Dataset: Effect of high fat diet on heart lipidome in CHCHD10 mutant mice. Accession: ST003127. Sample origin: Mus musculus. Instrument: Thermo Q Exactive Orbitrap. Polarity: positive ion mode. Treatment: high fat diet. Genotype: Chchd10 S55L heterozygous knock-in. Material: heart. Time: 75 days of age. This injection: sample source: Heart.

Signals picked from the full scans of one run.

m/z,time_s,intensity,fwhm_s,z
1078.701,448,7.4e5,7,-
420.332,448,7.3e5,77,-
482.324,449,4.2e6,9,1
543.342,449,2.0e6,10,2
1005.686,449,1.4e6,6,1
814.514,449,8.9e5,6,-
550.827,449,8.8e5,10,2
1170.661,449,3.3e5,9,-
507.362,450,1.9e6,10,-
805.025,450,1.2e6,9,2
341.304,450,9.3e5,9,-
374.362,450,8.8e5,9,-
524.052,450,7.4e5,6,-
823.498,450,6.6e5,9,-
780.557,450,4.0e5,21,-
261.930,450,2.8e5,6,-
808.033,451,3.8e6,10,2
608.324,451,1.3e6,15,-
828.604,451,1.1e6,8,1
1074.750,451,1.0e6,5,-
535.356,451,4.7e5,7,-
1127.674,451,3.5e5,10,-
1154.693,453,1.6e6,12,1
679.476,453,1.3e6,6,-
1073.749,453,8.1e5,7,-
582.421,453,4.1e5,7,-
614.341,454,2.2e6,15,1
687.279,454,6.8e5,7,1
631.330,455,1.9e6,9,1
572.368,455,1.0e6,7,-
666.310,455,8.3e5,9,-
647.302,455,5.9e5,7,-
604.310,455,4.2e5,8,-
649.364,456,4.0e5,9,1
625.312,456,3.3e5,6,-
682.328,456,3.1e5,6,-
784.577,457,1.9e6,8,1
714.535,457,4.2e5,8,1
482.404,457,2.7e5,25,-
786.600,458,8.3e5,6,1
452.313,458,5.0e5,8,1
788.613,458,3.3e5,5,-
300.289,460,1.1e6,8,1
563.349,461,5.6e5,8,1
442.389,461,3.4e5,12,1
579.323,462,2.5e5,8,1
694.464,463,6.4e5,12,1
541.366,463,5.5e5,11,1
411.303,463,3.2e5,9,-
376.318,463,2.8e5,16,-
624.265,463,2.6e5,6,-
810.079,463,2.5e5,11,-
666.470,463,2.5e5,8,1
314.341,464,4.1e6,12,1
1049.650,464,5.0e5,13,1
588.258,464,4.3e5,14,1
532.337,464,3.8e5,5,1
540.446,464,2.8e5,21,1
740.551,465,3.3e6,8,1
1027.669,465,3.2e6,8,1
510.355,465,8.8e5,8,1
670.511,465,5.8e5,9,1
1019.557,465,4.6e5,9,1
1047.734,465,4.1e5,7,1
594.275,465,4.0e5,15,-
940.195,465,3.6e5,7,1
1043.641,465,3.2e5,9,1
838.598,465,3.1e5,15,2
1038.535,465,2.6e5,10,-
452.394,465,2.5e5,39,1
1005.687,467,3.6e6,8,1
1007.604,467,2.5e6,10,1
1023.572,467,8.8e5,10,1
566.276,467,6.5e5,12,1
986.123,467,6.5e5,8,1
583.444,467,5.5e5,9,1
996.612,467,4.5e5,9,2
1016.550,467,4.4e5,10,1
650.438,467,4.2e5,8,1
501.298,467,3.9e5,8,-
497.343,467,3.6e5,9,1
741.955,467,3.5e5,7,2
581.241,467,2.7e5,12,1
595.294,467,2.4e5,10,-
464.313,468,4.5e6,9,1
341.305,468,3.7e6,9,1
1001.590,468,1.4e6,9,1
354.336,468,7.8e5,13,1
336.326,468,5.4e5,12,1
1004.596,468,4.6e5,7,2
310.309,468,4.3e5,9,1
993.605,468,3.7e5,7,2
576.401,468,3.6e5,9,1
982.613,468,2.9e5,6,2
421.271,468,2.8e5,9,1
1001.088,468,2.5e5,7,1
482.353,469,6.7e5,10,-
1008.103,469,4.2e5,7,-
1015.587,469,2.9e5,9,-
566.381,470,1.3e6,8,1
1041.541,470,2.8e5,10,-
579.270,470,2.5e5,14,1
1029.587,471,7.3e5,13,1
786.601,471,6.1e5,12,1
810.600,471,3.0e5,9,1
788.614,471,2.9e5,10,-
526.287,472,3.2e6,16,1
508.339,472,9.1e5,9,1
542.261,472,5.7e5,16,1
340.394,472,2.5e5,11,1
624.266,472,2.4e5,10,-
696.525,474,4.3e6,8,1
326.305,474,1.4e6,9,1
560.368,474,2.6e5,7,1
626.483,475,4.2e5,8,1
611.266,475,3.6e5,12,1
646.248,475,2.6e5,8,1
538.387,476,9.0e5,13,1
373.211,476,4.9e5,8,1
664.454,476,3.2e5,11,1
435.182,476,2.6e5,10,1
654.333,482,2.6e5,10,1
652.500,483,4.5e6,9,1
508.377,483,1.9e6,10,1
651.381,485,5.1e5,12,1
393.297,486,2.7e5,46,-
608.474,493,3.6e6,9,1
537.334,493,1.0e6,9,1
515.352,493,4.6e5,12,1
385.288,493,3.4e5,10,1
282.279,497,8.7e5,10,1
510.392,498,2.3e6,11,1
678.470,498,1.2e6,15,1
431.384,498,1.1e6,10,1
560.369,498,6.0e5,12,1
424.282,498,4.2e5,10,1
444.331,498,3.5e5,10,1
408.308,500,9.5e5,10,1
532.373,500,2.6e5,10,1
563.349,501,2.4e6,10,1
541.367,501,1.6e6,9,1
411.304,501,9.0e5,10,1
579.323,501,3.5e5,10,1
523.357,501,2.7e5,10,-
430.364,501,2.6e5,9,1
930.425,502,4.7e6,9,1
907.349,502,3.5e6,9,1
986.488,502,2.4e6,9,1
972.472,502,1.3e6,10,1
923.323,502,1.1e6,10,1
929.405,502,5.5e5,9,-
411.182,502,4.3e5,9,1
958.457,502,4.0e5,9,1
944.441,502,3.7e5,9,1
943.420,502,2.6e5,9,-
418.216,503,3.8e5,9,1
361.167,503,3.7e5,10,1
640.499,503,2.9e5,8,1
429.154,503,2.6e5,10,1
564.447,504,3.1e6,8,1
786.600,504,5.7e5,5,1
790.559,504,2.9e5,11,1
810.600,504,2.4e5,5,1
386.326,507,1.7e6,11,1
757.648,507,6.1e5,7,1
773.622,507,2.4e5,8,1
402.300,507,2.4e5,13,1
482.420,508,5.2e6,10,1
448.296,508,4.6e5,10,1
488.311,509,3.5e6,10,1
510.293,509,1.3e6,11,1
504.285,509,3.1e5,10,1
931.651,509,2.9e5,7,1
379.282,513,2.9e5,11,1
585.271,513,2.5e5,10,1
520.422,517,1.4e6,9,1
496.340,519,6.1e5,15,1
589.365,519,2.6e5,11,1
326.378,520,1.5e6,14,1
546.354,524,1.8e6,10,1
312.363,524,1.2e6,11,1
628.195,524,7.4e5,11,1
424.282,524,6.7e5,7,1
790.560,524,4.8e5,12,1
468.346,524,4.8e5,9,1
822.565,524,4.6e5,10,1
431.384,524,3.3e5,15,-
408.309,525,1.3e6,7,1
394.217,525,6.4e5,12,1
337.167,525,5.4e5,11,1
362.303,525,2.5e5,7,1
552.403,527,6.5e5,12,1
523.361,527,5.1e5,7,-
786.602,527,4.1e5,15,-
405.155,527,3.1e5,11,1
818.591,527,2.9e5,12,1
574.385,527,2.7e5,9,1
508.437,527,2.6e5,10,1
455.170,527,2.4e5,15,1
387.182,528,2.6e5,12,-
539.350,529,1.9e6,9,1
517.368,529,1.1e6,9,1
387.304,529,7.5e5,9,1
476.395,529,4.9e5,10,1
968.229,529,3.3e5,9,1
555.324,529,2.5e5,9,1
565.365,537,2.7e6,10,1
543.384,537,2.1e6,10,1
413.320,537,1.2e6,10,1
581.339,537,5.1e5,10,1
552.403,549,5.4e6,11,1
574.385,549,4.9e5,11,1
578.419,549,3.8e5,10,1
925.521,552,1.8e6,10,1
947.503,552,9.9e5,11,1
337.274,552,5.4e5,11,1
969.485,552,4.4e5,11,1
742.568,552,3.9e5,10,1
942.548,552,3.2e5,10,1
591.381,555,4.9e5,10,1
569.399,555,4.5e5,9,1
511.284,558,3.0e5,10,1
552.310,558,3.0e5,10,1
393.298,562,2.7e5,73,1
698.542,563,4.6e5,11,1
925.521,569,1.7e6,10,1
947.503,569,1.0e6,10,1
569.436,569,5.6e5,10,1
969.485,569,4.8e5,11,1
907.510,569,3.3e5,10,1
328.321,570,2.8e6,9,1
337.274,570,3.3e5,13,1
942.548,570,3.0e5,10,1
350.303,570,2.7e5,10,1
604.473,570,2.7e5,10,1
368.425,572,8.9e5,15,1
342.373,574,4.6e5,15,1
510.356,574,3.4e5,9,1
654.516,575,5.5e5,9,1
947.503,588,9.5e5,11,1
907.511,588,4.4e5,11,1
942.548,588,2.4e5,11,1
925.521,589,1.4e6,11,1
610.489,589,4.6e5,9,1
969.485,589,4.5e5,11,1
566.463,604,3.4e5,10,1
565.365,606,4.7e5,11,1
543.383,607,3.5e5,10,1
591.381,608,8.5e5,10,1
569.399,608,8.0e5,9,1
439.335,608,4.2e5,9,1
310.310,609,1.3e6,9,1
471.301,611,2.5e5,10,1
538.424,612,5.4e5,12,1
996.260,612,2.5e5,10,1
510.452,616,5.8e5,12,1
822.564,619,6.4e5,25,1
702.214,619,6.0e5,11,1
484.436,620,1.2e6,11,1
774.564,620,1.2e6,12,1
796.547,620,5.9e5,11,1
381.298,620,2.5e5,10,1
800.580,622,6.5e5,18,1
456.290,622,2.8e5,12,1
380.209,623,3.5e5,13,1
818.590,625,6.5e5,15,1
786.601,625,4.2e5,27,1
494.361,627,7.7e5,10,1
927.536,628,5.4e5,16,1
949.518,628,3.4e5,15,1
672.505,628,3.1e5,11,1
336.326,630,7.3e5,11,1
798.564,632,3.5e5,15,1
354.409,639,4.4e6,15,1
413.266,639,4.8e5,17,1
391.284,640,1.0e6,51,1
436.342,640,2.4e5,16,1
340.394,641,3.0e6,14,1
774.564,641,3.3e5,12,1
326.378,648,3.1e5,12,1
567.380,650,1.3e6,10,1
545.399,650,9.0e5,10,1
415.335,650,5.0e5,11,1
609.370,651,3.0e5,10,1
583.354,651,2.6e5,10,1
593.396,653,1.4e6,10,1
571.414,653,1.1e6,10,1
441.351,653,5.1e5,10,1
393.298,656,4.7e5,36,1
580.434,673,8.5e5,11,1
798.564,674,2.4e5,19,1
473.318,675,1.4e6,11,1
574.439,675,4.6e5,10,1
518.376,676,3.0e5,11,1
411.344,681,2.4e5,11,1
969.484,686,2.9e5,14,1
925.520,688,1.5e6,11,1
947.502,688,7.2e5,11,1
942.547,688,3.3e5,11,1
599.504,688,2.6e5,11,1
370.404,714,1.1e6,17,1
856.512,716,3.3e6,11,1
878.494,716,9.1e5,11,1
900.475,716,4.4e5,11,1
776.232,728,4.0e5,14,1
702.507,731,3.0e5,12,1
788.543,736,1.3e6,12,1
337.273,736,1.2e6,12,1
793.498,736,1.1e6,12,1
771.516,736,6.8e5,11,1
815.480,736,4.8e5,12,1
802.594,744,1.1e6,12,1
321.315,746,2.2e6,9,1
360.323,746,7.2e5,10,1
303.304,746,3.6e5,9,1
312.326,749,2.5e5,13,-
752.521,750,2.4e5,22,-
832.511,751,5.8e6,13,1
854.493,751,1.7e6,12,1
876.475,751,7.5e5,13,1
512.467,752,5.1e5,13,1
870.462,752,2.7e5,13,1
850.535,758,3.6e5,14,1
612.162,758,3.2e5,17,-
810.599,758,2.4e5,15,1
828.553,760,2.4e6,17,1
826.595,761,1.3e6,10,1
800.579,761,7.3e5,11,1
858.527,761,3.3e5,15,-
419.315,762,4.9e5,47,1
905.514,762,4.4e5,11,1
623.503,762,3.9e5,11,1
786.600,762,3.8e5,14,1
822.564,762,3.4e5,14,1
798.564,762,3.4e5,11,1
900.559,763,6.0e5,11,1
778.537,763,4.2e5,12,1
848.577,763,3.3e5,11,1
824.578,765,4.5e5,12,1
850.594,765,2.4e5,14,1
552.196,766,2.8e5,14,1
838.559,767,3.5e5,14,1
802.595,768,7.7e5,15,1
843.514,768,2.4e5,12,1
728.522,777,8.5e5,14,1
612.163,777,3.4e5,12,1
830.494,777,3.2e5,16,1
808.512,778,1.0e6,16,1
900.552,781,4.0e5,12,-
878.568,782,5.1e6,12,1
869.372,783,1.3e6,11,1
914.430,783,9.6e5,11,1
891.354,783,8.6e5,11,1
970.492,783,8.2e5,11,1
907.328,783,5.1e5,11,1
886.398,783,4.6e5,11,1
956.477,783,3.8e5,11,1
876.559,784,3.1e5,11,1
599.503,784,2.6e5,11,1
927.535,787,3.8e5,16,-
702.506,788,4.1e5,14,1
312.326,790,1.0e6,12,1
1169.715,790,4.1e5,14,1
599.446,790,2.5e5,11,1
754.537,792,1.1e6,15,1
621.427,792,3.3e5,12,1
804.553,794,3.8e6,15,1
595.411,794,3.9e5,12,1
826.535,794,2.7e5,16,1
573.429,795,2.5e5,11,1
1153.720,797,1.0e6,12,1
1175.702,797,5.4e5,14,1
717.553,798,3.4e5,12,1
800.579,799,2.7e5,17,1
786.506,802,5.8e5,12,1
858.527,805,8.3e5,14,1
826.594,805,3.4e5,23,1
880.509,805,2.5e5,12,-
778.537,810,3.3e6,13,1
452.518,813,4.8e5,13,1
800.518,813,2.5e5,12,1
1179.735,815,3.2e5,13,1
814.559,815,2.4e5,12,1
819.513,816,2.7e5,12,1
608.464,818,1.4e6,13,1
876.550,819,1.8e6,12,1
884.542,819,1.3e6,13,1
802.534,819,9.2e5,12,1
892.523,819,3.7e5,10,1
961.527,819,3.7e5,12,1
906.521,821,5.1e5,18,1
774.564,822,4.4e5,13,1
326.341,824,2.7e5,10,1
824.579,824,2.6e5,15,-
788.543,825,9.7e5,12,1
599.503,825,8.8e5,12,1
900.558,825,7.4e5,12,1
905.514,825,6.0e5,12,-
623.503,825,5.3e5,12,1
883.531,825,3.6e5,10,-
